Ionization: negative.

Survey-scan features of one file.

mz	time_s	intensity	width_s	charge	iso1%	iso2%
670.526	1000	3.7e1	3	-	-	-
395.274	1000	3.6e1	9	-	-	-
134.898	1000	3.2e1	6	-	-	-
966.803	1000	2.4e1	5	-	-	-
1049.779	1001	4.9e1	7	-	-	-
627.449	1001	3.8e1	4	-	-	-
1159.815	1001	2.1e1	4	-	-	-
904.690	1001	6.6e1	7	1	60	-
466.350	1001	4.2e1	9	-	-	-
980.763	1001	3.4e1	7	-	-	-
805.629	1002	7.9e1	18	-	-	-
1077.787	1002	4.9e1	9	-	-	-
201.862	1002	3.0e1	7	-	-	-
1169.864	1002	1.8e1	3	-	-	-
733.506	1002	1.6e1	3	-	-	-
831.630	1002	6.7e1	17	-	-	-
1103.825	1002	4.6e1	3	-	-	-
1079.779	1002	3.8e1	5	-	-	-
807.631	1002	2.7e1	3	-	-	-
760.603	1002	2.2e1	5	-	-	-
916.711	1003	5.3e1	5	-	-	-
985.792	1003	5.1e1	8	-	-	-
925.666	1003	3.4e1	5	-	-	-
1157.837	1003	3.1e1	5	-	-	-
717.553	1003	2.8e1	3	-	-	-
557.385	1003	2.3e1	4	-	-	-
1226.867	1003	2.3e1	3	-	-	-
1078.811	1003	4.5e1	7	-	-	-
1050.781	1003	4.1e1	10	-	-	-
437.342	1003	4.1e1	8	-	-	-
1138.854	1003	2.9e1	10	-	-	-
1178.832	1003	2.5e1	4	-	-	-
1213.915	1003	2.0e1	6	-	-	-
987.795	1003	1.9e1	3	-	-	-
1209.839	1003	1.7e1	4	-	-	-
698.504	1004	6.0e1	6	-	-	-
979.778	1004	5.5e1	5	-	-	-
1117.833	1004	4.8e1	5	-	-	-
832.626	1004	4.5e1	6	-	-	-
1150.867	1004	4.2e1	10	-	-	-
725.515	1004	2.2e1	6	-	-	-
882.692	1004	2.0e1	4	-	-	-
951.780	1004	8.8e1	5	-	-	-
1108.868	1004	4.6e1	7	-	-	-
1064.784	1004	4.5e1	9	-	-	-
1118.856	1004	3.6e1	6	-	-	-
395.268	1004	3.5e1	5	-	-	-
1225.900	1004	3.3e1	7	-	-	-
691.543	1004	3.0e1	5	-	-	-
920.703	1004	2.4e1	8	-	-	-
697.501	1005	8.9e1	13	-	-	-
1077.808	1005	6.3e1	4	-	-	-
670.515	1005	5.8e1	6	-	-	-
929.687	1005	5.2e1	7	-	-	-
1177.863	1005	3.5e1	6	-	-	-
1023.765	1005	2.8e1	4	-	-	-
996.784	1005	1.9e1	3	-	-	-
1065.798	1006	3.9e1	3	-	-	-
1131.829	1006	3.8e1	7	-	-	-
966.784	1006	3.6e1	3	-	-	-
199.858	1006	3.2e1	6	-	-	-
911.714	1006	3.2e1	5	-	-	-
1163.879	1006	3.1e1	5	-	-	-
932.693	1006	2.4e1	3	-	-	-
1111.855	1006	1.9e1	3	-	-	-
423.333	1006	6.2e1	4	-	-	-
485.291	1006	3.8e1	4	-	-	-
953.778	1006	3.6e1	5	-	-	-
575.435	1006	3.2e1	5	-	-	-
1013.792	1006	2.9e1	6	-	-	-
655.516	1007	5.8e1	4	-	-	-
991.744	1007	3.0e1	9	-	-	-
1165.842	1007	2.8e1	3	-	-	-
847.644	1007	2.8e1	4	-	-	-
1254.879	1007	2.6e1	6	-	-	-
833.640	1007	2.2e1	3	-	-	-
1043.749	1007	2.1e1	3	-	-	-
877.695	1007	1.9e1	4	-	-	-
806.624	1007	5.6e1	5	-	-	-
986.786	1007	3.3e1	3	-	-	-
1153.823	1007	3.2e1	3	-	-	-
987.635	1007	2.4e1	7	-	-	-
563.450	1008	4.8e1	10	-	-	-
930.698	1008	4.1e1	3	-	-	-
1146.853	1008	2.7e1	6	-	-	-
1234.790	1008	1.8e1	4	-	-	-
1001.591	1008	1.8e1	5	-	-	-
807.637	1009	3.2e1	3	-	-	-
437.349	1009	7.1e1	3	-	-	-
1049.794	1010	6.7e1	15	-	-	-
1104.834	1010	5.1e1	5	-	-	-
134.900	1010	3.8e1	8	-	-	-
933.677	1010	3.4e1	4	-	-	-
1143.880	1010	3.3e1	4	-	-	-
712.496	1010	3.2e1	3	-	-	-
927.681	1010	3.1e1	4	-	-	-
959.661	1010	3.0e1	4	-	-	-
1026.780	1010	2.8e1	4	-	-	-
1159.846	1010	2.6e1	4	-	-	-
1171.839	1010	2.3e1	5	-	-	-
890.708	1010	7.2e1	10	-	-	-
1125.823	1010	3.7e1	4	-	-	-
1161.868	1010	3.7e1	2	-	-	-
790.557	1010	3.6e1	3	-	-	-
1036.778	1010	3.5e1	11	-	-	-
793.617	1010	3.4e1	6	-	-	-
1142.844	1010	3.2e1	11	-	-	-
933.664	1010	3.0e1	5	-	-	-
1209.881	1010	3.0e1	5	-	-	-
1130.852	1010	2.8e1	8	-	-	-
1003.768	1010	2.1e1	4	-	-	-
1047.804	1010	1.9e1	4	-	-	-
845.630	1011	7.7e1	3	-	-	-
799.592	1011	4.9e1	4	1	78	-
1240.920	1011	4.6e1	8	-	-	-
1162.874	1011	4.4e1	3	-	-	-
918.690	1011	3.4e1	9	-	-	-
1129.828	1011	3.4e1	8	-	-	-
1179.853	1011	3.3e1	6	-	-	-
1144.838	1011	3.2e1	6	1	111	-
395.260	1011	3.2e1	4	-	-	-
1176.865	1011	2.8e1	3	-	-	-
720.553	1011	2.7e1	8	-	-	-
1061.793	1011	2.5e1	9	-	-	-
952.792	1011	8.5e1	5	1	49	-
965.787	1011	6.3e1	11	-	-	-
1000.812	1011	5.3e1	14	1	63	-
977.722	1011	4.6e1	7	-	-	-
714.501	1011	4.5e1	6	-	-	-
1005.748	1011	4.2e1	3	-	-	-
920.683	1011	4.2e1	5	-	-	-
481.336	1011	3.9e1	2	-	-	-
832.639	1011	3.4e1	5	-	-	-
1013.761	1011	2.5e1	5	-	-	-
869.659	1011	1.5e1	4	-	-	-
1131.848	1012	6.6e1	23	-	-	-
1103.839	1012	6.0e1	10	-	-	-
1117.849	1012	5.8e1	7	-	-	-
383.194	1012	5.8e1	6	-	-	-
980.795	1012	5.5e1	4	-	-	-
1051.799	1012	5.2e1	4	-	-	-
495.330	1012	4.9e1	6	-	-	-
1050.781	1012	4.9e1	3	1	101	-
925.705	1012	4.6e1	3	-	-	-
1109.839	1012	3.5e1	6	-	-	-
884.689	1012	3.5e1	5	-	-	-
815.615	1012	3.5e1	6	-	-	-
818.604	1012	3.5e1	5	-	-	-
686.506	1012	3.4e1	4	-	-	-
1138.871	1012	3.3e1	5	-	-	-
1019.759	1012	3.2e1	7	-	-	-
1116.818	1012	3.1e1	3	-	-	-
1007.777	1012	3.0e1	5	-	-	-
1014.793	1012	2.9e1	4	-	-	-
571.393	1012	2.5e1	5	-	-	-
1149.860	1012	9.0e1	19	-	-	-
805.633	1012	8.6e1	7	-	-	-
655.509	1012	7.7e1	16	1	50	-
789.565	1012	6.8e1	5	-	-	-
1101.820	1012	5.4e1	8	-	-	-
1143.850	1012	3.9e1	8	-	-	-
995.763	1012	3.8e1	12	-	-	-
1196.871	1012	3.4e1	16	-	-	-
1170.861	1012	2.8e1	5	-	-	-
941.727	1012	2.7e1	5	-	-	-
1075.807	1012	2.0e1	5	-	-	-
1269.941	1012	1.7e1	4	-	-	-
916.698	1013	9.0e1	6	1	70	-
713.494	1013	7.5e1	11	-	-	-
763.583	1013	6.0e1	18	1	72	-
931.693	1013	6.0e1	10	-	-	-
817.620	1013	4.6e1	3	-	-	-
613.464	1013	4.4e1	5	-	-	-
883.634	1013	3.8e1	5	-	-	-
114.938	1013	2.7e1	10	-	-	-
1037.765	1013	2.6e1	9	-	-	-
1127.839	1013	2.6e1	5	-	-	-
1011.806	1013	2.6e1	5	-	-	-
847.648	1013	2.4e1	4	-	-	-
1049.776	1013	7.2e1	6	-	-	-
1108.880	1013	6.5e1	7	-	-	-
790.546	1013	4.2e1	6	-	-	-
144.925	1013	3.3e1	4	-	-	-
807.639	1013	3.1e1	5	-	-	-
1165.862	1013	2.8e1	5	-	-	-
689.473	1013	2.8e1	4	-	-	-
798.615	1013	1.9e1	4	-	-	-
1035.783	1014	4.9e1	6	-	-	-
1175.858	1014	4.6e1	14	-	-	-
895.719	1014	2.8e1	5	1	58	-
1060.776	1014	2.2e1	7	-	-	-
930.692	1014	6.8e1	5	-	-	-
801.603	1014	6.2e1	4	-	-	-
910.738	1014	5.9e1	10	-	-	-
983.801	1014	5.8e1	5	-	-	-
693.519	1014	5.7e1	5	-	-	-
714.485	1014	3.8e1	4	-	-	-
1338.029	1014	3.7e1	5	-	-	-
994.747	1014	2.7e1	5	-	-	-
963.733	1014	2.2e1	3	-	-	-
685.508	1015	8.0e1	6	-	-	-
117.926	1015	7.8e1	8	-	-	-
900.672	1015	4.1e1	4	-	-	-
1104.862	1015	3.9e1	4	-	-	-
485.294	1015	3.3e1	4	-	-	-
1029.800	1015	2.3e1	3	-	-	-
917.681	1015	6.2e1	3	1	51	-
871.681	1015	4.6e1	4	-	-	-
293.186	1015	3.6e1	11	-	-	-
1213.877	1015	1.9e1	4	-	-	-
102.937	1015	1.9e1	11	-	-	-
481.355	1016	8.0e1	3	-	-	-
890.708	1016	7.5e1	8	-	-	-
1050.795	1016	5.4e1	4	-	-	-
845.630	1016	4.9e1	5	-	-	-
1151.848	1016	4.7e1	9	1	58	93
807.623	1016	3.5e1	4	-	-	-
1176.877	1016	3.4e1	3	-	-	-
1019.771	1016	3.1e1	5	-	-	-
957.751	1016	2.9e1	5	-	-	-
1352.001	1016	2.3e1	6	-	-	-
1123.848	1016	5.7e1	11	-	-	-
1035.769	1016	5.3e1	6	-	-	-
1155.843	1016	5.2e1	8	-	-	-
806.631	1016	4.9e1	4	-	-	-
1162.869	1016	4.2e1	5	-	-	-
984.806	1016	3.9e1	4	-	-	-
1211.870	1016	3.4e1	6	-	-	-
1212.919	1016	2.7e1	5	-	-	-
1295.942	1016	2.1e1	10	-	-	-
1166.865	1016	2.1e1	7	-	-	-
981.798	1017	4.7e1	5	-	-	-
479.329	1017	4.3e1	5	-	-	-
931.681	1017	3.9e1	4	1	71	-
959.678	1017	3.5e1	5	-	-	-
1078.813	1017	6.4e1	3	-	-	-
759.620	1017	3.2e1	5	-	-	-
1241.900	1017	2.7e1	4	-	-	-
423.340	1017	2.3e1	3	-	-	-
1268.911	1017	2.2e1	4	-	-	-
1051.773	1018	4.1e1	5	-	-	-
993.752	1018	3.3e1	11	-	-	-
600.387	1018	3.1e1	4	-	-	-
928.717	1018	2.3e1	3	-	-	-
577.453	1018	6.7e1	7	1	44	-
817.603	1018	4.9e1	3	-	-	-
1227.895	1018	3.2e1	9	-	-	-
1337.976	1018	2.9e1	3	-	-	-
765.563	1018	2.4e1	4	-	-	-
1007.757	1019	4.3e1	2	-	-	-
847.653	1019	3.4e1	5	-	-	-
920.717	1019	3.1e1	5	-	-	-
1108.864	1019	7.0e1	5	-	-	-
831.626	1019	5.5e1	5	-	-	-
819.509	1019	4.0e1	5	-	-	-
1185.866	1019	2.2e1	3	-	-	-
808.488	1020	7.5e1	3	-	-	-
781.470	1020	6.5e1	4	-	-	-
782.457	1020	4.9e1	2	-	-	-
1195.863	1020	4.2e1	6	-	-	-
728.505	1020	2.0e1	5	-	-	-
263.168	1020	1.7e1	5	-	-	-
485.290	1020	5.0e1	4	-	-	-
513.319	1020	3.7e1	3	-	-	-
930.688	1021	6.9e1	4	-	-	-
905.673	1021	3.9e1	7	-	-	-
1351.985	1021	2.7e1	5	-	-	-
1181.846	1021	2.3e1	5	-	-	-
1145.850	1021	5.7e1	16	-	-	-
899.690	1021	5.6e1	8	-	-	-
1051.790	1021	5.4e1	4	-	-	-
1141.824	1021	4.8e1	5	-	-	-
1027.805	1021	3.1e1	4	-	-	-
831.609	1022	8.7e1	10	-	-	-
979.777	1022	8.3e1	19	-	-	-
725.519	1022	8.0e1	8	1	50	-
789.570	1022	5.4e1	5	1	71	-
1036.790	1022	4.6e1	8	-	-	-
1165.858	1022	4.0e1	5	-	-	-
1196.860	1022	3.6e1	5	-	-	-
1125.840	1022	3.6e1	7	-	-	-
1095.816	1022	3.3e1	4	-	-	-
779.645	1022	2.7e1	5	-	-	-
879.677	1022	2.1e1	3	-	-	-
965.781	1022	6.9e1	6	-	-	-
711.519	1022	6.3e1	4	1	53	82
1005.745	1022	6.3e1	7	-	-	-
829.608	1022	6.0e1	5	-	-	-
1353.007	1022	4.6e1	4	-	-	-
1006.769	1022	4.5e1	8	-	-	-
1034.763	1022	4.4e1	19	-	-	-
1156.841	1022	4.4e1	7	-	-	-
925.692	1022	3.8e1	4	-	-	-
1008.757	1022	3.8e1	9	-	-	-
967.777	1022	3.7e1	5	-	-	-
1212.872	1022	3.5e1	3	-	-	-
1166.836	1022	3.4e1	6	-	-	-
114.939	1022	3.3e1	9	-	-	-
1172.815	1022	2.9e1	6	-	-	-
1078.806	1023	7.9e1	5	1	70	38
943.701	1023	6.6e1	16	1	54	-
919.681	1023	4.5e1	6	-	-	-
627.441	1023	4.4e1	7	-	-	-
900.691	1023	4.3e1	10	-	-	-
886.687	1023	3.9e1	9	-	-	-
453.335	1023	3.7e1	11	-	-	-
991.733	1023	3.3e1	4	-	-	-
1087.823	1023	3.0e1	5	-	-	-
468.357	1023	8.6e1	5	-	-	-
1050.798	1023	6.6e1	14	-	-	-
1239.899	1023	6.5e1	18	-	-	-
1051.775	1023	5.6e1	9	-	-	-
1163.853	1023	5.5e1	16	-	-	-
977.725	1023	5.3e1	11	-	-	-
957.715	1023	4.9e1	5	-	-	-
830.622	1023	4.4e1	5	-	-	-
1241.895	1023	4.3e1	4	-	-	-
293.184	1023	4.1e1	17	-	-	-
891.691	1023	4.0e1	6	-	-	-
1164.881	1023	3.5e1	3	-	-	-
496.358	1023	3.4e1	5	-	-	-
925.229	1023	3.0e1	5	-	-	-
1012.789	1023	2.4e1	3	-	-	-
1183.812	1023	2.2e1	3	-	-	-
565.269	1024	6.6e1	3	-	-	-
574.438	1024	5.3e1	17	-	-	-
1155.826	1024	5.2e1	6	-	-	-
803.586	1024	4.3e1	3	-	-	-
1177.851	1024	3.9e1	5	-	-	-
136.895	1024	3.9e1	11	-	-	-
656.521	1024	2.8e1	5	-	-	-
686.527	1024	2.7e1	4	-	-	-
713.193	1024	2.6e1	5	-	-	-
845.613	1024	5.6e1	11	-	-	-
1109.844	1024	4.7e1	3	-	-	-
1211.895	1024	4.3e1	10	-	-	-
1179.854	1024	4.2e1	6	-	-	-
1061.787	1024	2.9e1	9	-	-	-
1247.889	1024	2.1e1	5	-	-	-
1044.796	1024	1.9e1	6	-	-	-
1224.862	1024	1.8e1	5	-	-	-
452.410	1025	8.5e1	5	-	-	-
1267.927	1025	3.3e1	4	-	-	-
1181.878	1025	2.3e1	5	-	-	-
1442.084	1025	2.0e1	4	-	-	-
931.700	1025	5.7e1	10	-	-	-
1159.846	1025	3.7e1	5	-	-	-
909.521	1025	2.9e1	5	-	-	-
1117.834	1026	6.4e1	12	-	-	-
1240.897	1026	4.7e1	17	-	-	-
1095.804	1026	3.6e1	10	-	-	-
986.800	1026	3.6e1	3	-	-	-
1180.844	1026	2.8e1	5	-	-	-
1074.797	1026	2.1e1	4	-	-	-
1141.847	1026	6.0e1	5	1	78	-
1254.905	1026	4.1e1	8	-	-	-
779.625	1026	3.1e1	10	-	-	-
627.464	1027	7.3e1	5	-	-	-
1103.837	1027	7.2e1	8	-	-	-
199.856	1027	4.6e1	14	-	-	-
1146.843	1027	4.6e1	10	-	-	-
713.515	1027	4.2e1	7	-	-	-
1440.034	1027	3.8e1	17	-	-	-
1109.813	1027	3.5e1	3	-	-	-
102.938	1027	2.5e1	4	-	-	-
1048.793	1027	2.4e1	4	-	-	-
1097.839	1027	2.2e1	5	-	-	-
920.721	1027	2.0e1	4	-	-	-
711.512	1027	5.5e1	4	-	-	-
678.431	1027	3.9e1	4	-	-	-
872.674	1027	3.6e1	9	-	-	-
817.625	1027	3.5e1	3	-	-	-
938.734	1027	3.4e1	7	-	-	-
1029.807	1027	2.7e1	6	-	-	-
911.735	1028	5.1e1	3	-	-	-
1177.826	1028	3.8e1	5	-	-	-
293.177	1028	3.6e1	6	-	-	-
1094.827	1028	3.4e1	5	-	-	-
423.322	1028	2.4e1	9	-	-	-
977.743	1028	3.9e1	4	-	-	-
1052.770	1028	3.5e1	6	-	-	-
805.626	1029	8.9e1	6	-	-	-
1144.827	1029	4.2e1	6	-	-	-
897.704	1029	3.0e1	4	-	-	-
585.377	1029	8.8e1	6	-	-	-
952.784	1030	9.2e1	11	-	-	-
101.935	1030	7.3e1	151	-	-	-
1225.895	1030	6.0e1	12	-	-	-
1240.915	1030	5.7e1	8	-	-	-
1132.855	1030	5.5e1	3	-	-	-
1156.834	1030	4.4e1	5	-	-	-
1066.801	1030	4.1e1	10	-	-	-
1167.828	1030	2.9e1	4	-	-	-
910.733	1030	8.2e1	14	-	-	-
671.521	1030	6.0e1	8	-	-	-
1195.879	1030	5.4e1	8	1	68	-
1130.845	1030	4.1e1	4	-	-	-
1129.819	1030	4.0e1	4	-	-	-
1177.868	1030	3.8e1	7	-	-	-
761.606	1030	3.2e1	5	-	-	-
